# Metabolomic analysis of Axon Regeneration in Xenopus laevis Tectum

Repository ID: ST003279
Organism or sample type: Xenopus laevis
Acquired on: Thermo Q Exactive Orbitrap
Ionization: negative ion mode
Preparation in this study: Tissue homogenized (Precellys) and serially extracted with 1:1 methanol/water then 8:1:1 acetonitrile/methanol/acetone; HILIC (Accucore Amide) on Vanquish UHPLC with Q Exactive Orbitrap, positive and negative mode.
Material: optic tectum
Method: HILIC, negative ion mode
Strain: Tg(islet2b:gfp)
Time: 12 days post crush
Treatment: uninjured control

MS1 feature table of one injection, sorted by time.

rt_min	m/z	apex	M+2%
3.45	157.9669	2.3e4	-
3.45	207.9183	2.3e4	-
3.45	258.9849	2.1e4	-
3.45	197.8895	2.0e4	-
3.45	336.8594	1.9e4	-
3.45	287.0783	1.7e4	-
3.45	138.0188	1.7e4	-
3.45	433.2365	1.6e4	-
3.45	316.8017	1.3e4	-
3.45	484.2647	1.1e4	-
3.45	246.8050	1.1e4	-
3.45	108.9345	8.8e3	-
3.45	100.9036	7.6e3	-
3.47	68.9944	1.1e5	-
3.47	144.9909	8.2e4	-
3.47	178.9766	7.6e4	-
3.47	137.0082	4.9e4	-
3.47	352.0730	3.0e4	-
3.47	84.0078	2.5e4	-
3.47	789.4663	2.0e4	-
3.47	311.1690	1.9e4	-
3.47	249.9419	1.7e4	-
3.47	518.0751	1.2e4	-
3.47	225.8972	1.2e4	-
3.47	87.7217	7.4e3	-
3.52	168.9886	2.2e4	-
3.54	194.9148	1.2e4	-
3.54	318.0875	9.9e3	-
3.55	164.9280	1.3e4	-
3.59	82.9707	1.6e5	-
3.59	433.2365	7.2e3	-
3.64	169.8734	1.3e4	-
3.68	118.9297	1.3e4	-
3.69	84.9500	2.1e5	-
3.69	138.8592	2.0e5	-
3.69	172.0838	2.0e5	-
3.69	223.7983	1.6e5	-
3.69	123.9011	1.3e5	-
3.69	128.9586	1.2e5	-
3.69	232.1091	1.1e5	-
3.69	246.1249	1.0e5	-
3.69	157.8704	9.7e4	-
3.69	260.1407	9.2e4	-
3.69	307.9610	9.0e4	-
3.69	305.9635	8.7e4	-
3.69	135.0748	8.3e4	-
3.69	214.8797	8.3e4	-
3.69	255.8223	6.1e4	-
3.69	141.8672	3.5e4	-
3.69	102.9557	3.4e4	-
3.69	208.8265	3.2e4	-
3.69	87.7141	2.9e4	-
3.69	443.6787	2.8e4	-
3.69	174.8642	2.6e4	-
3.69	392.1929	2.6e4	-
3.69	191.9284	2.5e4	-
3.69	216.8768	2.4e4	-
3.69	258.9162	2.4e4	-
3.69	270.0656	2.3e4	-
3.69	164.9279	2.2e4	-
3.69	191.9313	2.0e4	-
3.69	162.8345	1.8e4	-
3.69	107.9847	1.6e4	-
3.69	202.8021	1.6e4	-
3.69	293.1763	1.6e4	-
3.69	143.8642	1.5e4	-
3.69	197.8894	1.3e4	-
3.69	174.9554	1.1e4	-
3.71	336.8591	1.4e4	-
3.71	131.0353	9.4e3	-
3.75	789.4602	1.5e4	-
3.78	75.0074	2.1e5	-
3.78	146.9376	1.2e5	-
3.80	186.0013	2.0e5	-
3.80	178.8148	1.9e5	-
3.80	159.8686	1.9e5	-
3.80	176.8167	1.6e5	-
3.80	345.1837	1.6e5	-
3.80	219.0904	1.2e5	-
3.80	135.9700	1.2e5	-
3.80	125.8981	1.1e5	-
3.80	142.8957	1.0e5	-
3.80	298.0966	9.9e4	-
3.80	139.0010	9.1e4	-
3.80	441.6816	8.7e4	-
3.80	203.7988	8.1e4	-
3.80	222.0802	7.7e4	-
3.80	130.0136	7.4e4	-
3.80	293.0895	7.3e4	-
3.80	250.1117	6.8e4	-
3.80	231.9315	5.8e4	-
3.85	439.6846	1.2e5	-
3.85	87.7143	1.1e5	-
3.85	192.9284	8.9e4	-
3.85	300.0968	8.6e4	-
3.85	188.8609	5.7e4	-
3.87	90.5178	1.3e5	-
3.87	91.4909	1.3e5	-
3.87	192.0508	1.2e5	-
3.87	87.7155	1.2e5	-
3.87	789.4229	1.1e5	-
3.87	87.7156	7.8e4	-
3.89	128.0172	9.8e4	-
3.89	87.7128	9.8e4	-
3.90	87.7173	1.1e5	-
3.96	635.7146	5.0e4	-
3.97	158.0815	4.3e4	-
3.99	196.0723	7.2e4	-
4.01	219.8551	2.1e5	-
4.01	201.1222	1.8e5	-
4.01	118.0135	8.9e4	-
4.02	133.0397	8.2e4	-
4.02	126.0298	4.0e4	-
4.06	789.4586	9.2e4	-
4.08	194.9881	7.0e4	-
4.09	156.0558	1.9e5	-
4.09	212.9789	1.1e5	-
4.09	111.0188	8.9e4	-
4.09	421.2270	8.3e4	-
4.09	166.0615	5.2e4	-
4.11	131.0340	1.4e5	-
4.11	90.5182	1.0e5	-
4.11	162.9816	1.0e5	-
4.11	128.9319	7.5e4	-
4.13	117.0182	1.7e5	-
4.13	144.9909	1.0e5	-
4.13	143.0340	6.5e4	-
4.15	91.0251	1.4e5	-
4.15	87.7121	1.1e5	-
4.15	135.0037	1.1e5	-
4.16	215.1380	2.1e5	-
4.16	157.8702	1.9e5	-
4.16	198.8393	1.9e5	-
4.16	216.8767	1.8e5	-
4.16	244.9855	1.7e5	-
4.16	159.8779	1.7e5	-
4.16	228.9939	1.7e5	-
4.16	789.4419	1.3e5	-
4.16	105.9593	1.1e5	-
4.16	141.8671	1.1e5	-
4.16	222.8297	1.1e5	-
4.16	219.0904	1.0e5	-
4.16	293.0895	7.4e4	-
4.16	789.4014	6.8e4	-
4.16	258.8191	4.3e4	-
4.18	172.0923	1.2e5	-
4.20	187.0970	1.1e5	-
4.20	161.0712	1.0e5	-
4.20	87.7171	9.9e4	-
4.20	159.0655	6.7e4	-
4.20	117.0546	6.6e4	-
4.20	191.9232	5.7e4	-
4.22	121.0284	2.0e5	-
4.22	146.0450	6.2e4	-
4.23	145.9408	1.8e5	-
4.23	91.0951	1.3e5	-
4.23	209.0564	1.0e5	-
4.23	128.0343	6.5e4	-
4.23	293.1762	5.3e4	-
4.25	179.8619	1.7e5	-
4.25	182.9880	5.2e4	-
4.27	993.6756	6.0e4	-
4.29	91.4906	1.4e5	-
4.29	203.9468	1.2e5	-
4.29	90.5181	1.2e5	-
4.29	87.7156	9.7e4	-
4.29	993.7466	6.7e4	-
4.30	135.0289	1.6e5	-
4.30	789.4243	1.4e5	-
4.30	87.7146	9.5e4	-
4.30	179.9022	5.8e4	-
4.32	142.8957	1.1e5	-
4.32	181.8602	7.2e4	-
4.32	161.8749	7.0e4	-
4.32	250.1117	6.6e4	-
4.32	166.0138	5.0e4	-
4.34	115.0390	1.3e5	-
4.34	113.0233	6.5e4	-
4.36	116.0342	1.3e5	-
4.37	90.5176	1.6e5	-
4.37	138.0187	1.4e5	-
4.37	441.5261	6.4e4	-
4.39	92.9736	1.8e5	-
4.39	311.9750	1.4e5	-
4.39	158.0814	1.0e5	-
4.41	90.9524	1.4e5	-
4.41	165.8358	8.0e4	-
4.43	156.0558	1.1e5	-
4.43	87.7178	1.0e5	-
4.43	164.8371	7.1e4	-
4.43	203.8555	6.8e4	-
4.44	181.0807	9.9e4	-
4.44	159.0655	8.1e4	-
4.44	143.0340	7.9e4	-
4.44	85.0030	5.5e4	-
4.44	131.0703	5.1e4	-
4.44	197.3714	4.2e4	-
4.46	98.0235	1.2e5	-
4.46	99.0075	1.2e5	-
4.46	126.9349	1.2e5	-
4.46	87.7203	9.6e4	-
4.46	130.0500	9.1e4	-
4.46	162.0859	9.0e4	-
4.46	138.9794	8.8e4	-
4.46	199.8075	7.5e4	-
4.46	126.0299	6.3e4	-
4.46	196.0723	5.3e4	-
4.48	178.8334	1.6e5	-
4.48	194.9882	6.3e4	-
4.50	121.0131	1.7e5	-
4.50	87.7171	1.4e5	-
4.50	120.0192	6.1e4	-
4.51	159.8443	9.9e4	-
4.51	258.8191	8.8e4	-
4.51	635.8516	6.2e4	-
4.53	103.0137	2.0e5	-
4.53	113.9878	1.4e5	-
4.53	68.9944	1.3e5	-
4.53	87.7178	9.6e4	-
4.55	789.4471	1.0e5	-
4.55	102.0184	6.4e4	-
4.55	134.0462	5.6e4	-
4.57	91.0214	1.9e5	-
4.57	117.0546	7.3e4	-
4.57	159.8686	5.3e4	-
4.58	297.9592	9.0e4	-
4.58	112.9981	8.6e4	-
4.58	164.9265	6.7e4	-
4.60	130.0135	1.9e5	-
4.60	381.1605	1.4e5	-
4.60	119.0339	1.3e5	-
4.60	236.0959	9.6e4	-
4.62	232.1090	1.7e5	-
4.62	197.8023	1.3e5	-
4.62	203.8440	1.2e5	-
4.62	135.9700	1.1e5	-
4.62	81.9769	8.1e4	-
4.62	105.9593	7.4e4	-
4.62	250.1117	7.2e4	-
4.62	165.0004	6.9e4	-
4.62	159.8592	5.8e4	-
4.64	204.9437	1.8e5	-
4.64	157.8716	8.8e4	-
4.64	215.8682	7.8e4	-
4.64	70.6341	4.5e4	-
4.65	249.9419	1.6e5	-
4.65	188.9326	1.6e5	-
4.65	172.8672	1.3e5	-
4.65	87.7138	8.2e4	-
4.65	82.9701	8.1e4	-
4.65	135.0301	8.0e4	-
4.67	203.7987	2.1e5	-
4.67	90.5179	1.0e5	-
4.67	87.7113	9.4e4	-
4.67	465.7189	8.1e4	-
4.67	789.4215	7.7e4	-
4.67	133.0397	7.7e4	-
4.67	128.0343	7.4e4	-
4.67	297.8692	5.3e4	-
4.69	72.9918	7.7e4	-
4.71	223.8492	2.1e5	-
4.71	180.8990	1.9e5	-
4.71	445.6756	1.5e5	-
4.71	161.8491	1.2e5	-
4.71	163.8462	1.1e5	-
4.71	265.8513	1.0e5	-
4.71	211.8306	9.9e4	-
4.71	409.6565	9.1e4	-
4.71	179.9021	8.8e4	-
4.71	87.7121	8.3e4	-
4.72	471.7098	1.5e5	-
4.72	258.8191	9.9e4	-
4.72	473.7067	4.6e4	-
4.72	254.1247	4.4e4	-
4.74	92.9268	7.6e4	-
4.74	117.0546	6.0e4	-
4.76	231.9315	9.8e4	-
4.76	187.0970	7.6e4	-
4.78	194.9238	8.6e4	-
4.78	87.7087	7.1e4	-
4.78	128.9320	5.9e4	-
4.79	256.8221	8.8e4	-
4.79	158.0815	8.2e4	-
4.79	267.8481	5.5e4	-
4.79	162.0860	5.0e4	-
4.79	175.0605	3.9e4	-
4.81	134.0715	4.0e4	-
4.83	411.6533	2.0e5	-
4.83	415.6473	1.8e5	-
4.83	172.0910	1.3e5	-
4.83	102.9556	1.0e5	-
4.83	177.8441	1.0e5	-
4.83	253.8269	9.4e4	-
4.83	181.8368	9.0e4	-
4.83	789.4352	7.3e4	-
4.83	222.0800	5.1e4	-
4.84	261.8130	8.0e4	-
4.84	418.6058	6.0e4	-
4.84	153.8677	4.1e4	-
4.88	98.0235	6.0e4	-
4.88	789.4108	4.8e4	-
4.90	138.9794	2.9e4	-
4.90	187.0970	2.0e4	-
4.91	91.0717	3.3e4	-
4.93	90.9792	1.5e5	-
4.93	82.9529	1.1e5	-
4.95	90.9937	1.7e5	-
4.95	91.0263	6.5e4	-
4.95	90.9527	4.7e4	-
5.00	172.0831	4.3e4	-
5.00	191.9303	3.7e4	-
5.02	87.7168	2.5e4	-
5.05	411.6538	2.0e5	-
5.05	265.8514	1.9e5	-
5.05	172.8674	1.9e5	-
5.05	187.8607	1.8e5	-
5.05	84.9501	1.8e5	-
5.05	415.6480	1.8e5	-
5.05	155.8736	1.7e5	-
5.05	179.8416	1.5e5	-
5.05	189.8578	1.4e5	-
5.05	161.8493	1.4e5	-
5.05	163.8464	1.3e5	-
5.05	102.9558	1.3e5	-
5.05	258.0470	1.2e5	-
5.05	267.8485	1.1e5	-
5.05	211.8307	1.1e5	-
5.05	381.1607	1.0e5	-
5.05	125.8994	8.5e4	-
5.05	157.8625	8.1e4	-
5.05	409.6570	7.7e4	-
5.05	250.1121	7.7e4	-
5.05	222.0804	7.6e4	-
5.05	246.1252	7.3e4	-
5.05	180.9726	7.2e4	-
5.05	126.8801	6.3e4	-
5.05	217.8656	6.2e4	-
5.05	232.1093	6.0e4	-
5.05	418.6062	5.7e4	-
5.05	125.8983	5.6e4	-
5.05	125.8721	5.3e4	-
5.05	879.1754	5.2e4	-
5.05	104.9528	5.0e4	-
5.05	148.0067	5.0e4	-
5.05	174.8644	4.7e4	-
5.05	305.9638	4.4e4	-
5.05	159.8595	4.4e4	-
5.05	105.9594	4.1e4	-
5.05	165.0006	4.0e4	-
5.05	454.6773	3.8e4	-
5.05	144.9909	3.8e4	-
5.05	127.8965	3.6e4	-
5.05	219.0906	3.1e4	-
5.05	420.6032	3.1e4	-
5.05	447.6730	2.9e4	-
5.05	203.9469	2.9e4	-
5.05	221.8425	2.8e4	-
5.05	307.9613	2.6e4	-
5.05	248.8873	2.4e4	-
5.05	238.8584	2.2e4	-
5.05	184.8862	2.1e4	-
5.05	186.8832	1.2e4	-
5.05	182.8996	9.7e3	-
5.07	172.0912	1.0e5	-
5.07	261.8134	4.4e4	-
5.07	94.9240	4.2e4	-
5.07	473.7074	3.6e4	-
5.07	416.6091	3.5e4	-
5.07	297.8696	3.2e4	-
5.07	435.6925	2.7e4	-
5.07	152.8834	2.1e4	-
5.07	260.8162	1.9e4	-
5.07	245.9474	1.7e4	-
5.07	117.0547	1.1e4	-
5.09	169.8733	3.4e4	-
5.09	171.8705	2.9e4	-
5.09	181.8995	1.5e4	-
5.11	197.8123	1.2e5	-
5.11	172.0920	9.6e4	-
5.11	195.8164	8.9e4	-
5.11	156.0563	7.7e4	-
5.11	159.8446	6.2e4	-
5.11	417.6449	6.0e4	-
5.11	199.8103	5.6e4	-
5.11	157.8719	4.9e4	-
5.11	219.8454	4.7e4	-
5.11	287.0848	4.2e4	-
5.11	150.8860	2.7e4	-
5.11	164.8387	2.6e4	-
5.11	127.0004	2.1e4	-
5.11	129.0184	1.3e4	-
5.11	119.9460	9.5e3	-
5.12	166.8342	8.6e3	-
5.14	135.0749	8.2e4	-
5.14	144.9225	5.9e4	-
5.14	115.9197	1.7e4	-
5.19	137.0082	1.8e5	-
5.19	82.9529	1.3e5	-
5.19	186.1032	1.1e5	-
5.19	189.9311	9.5e4	-
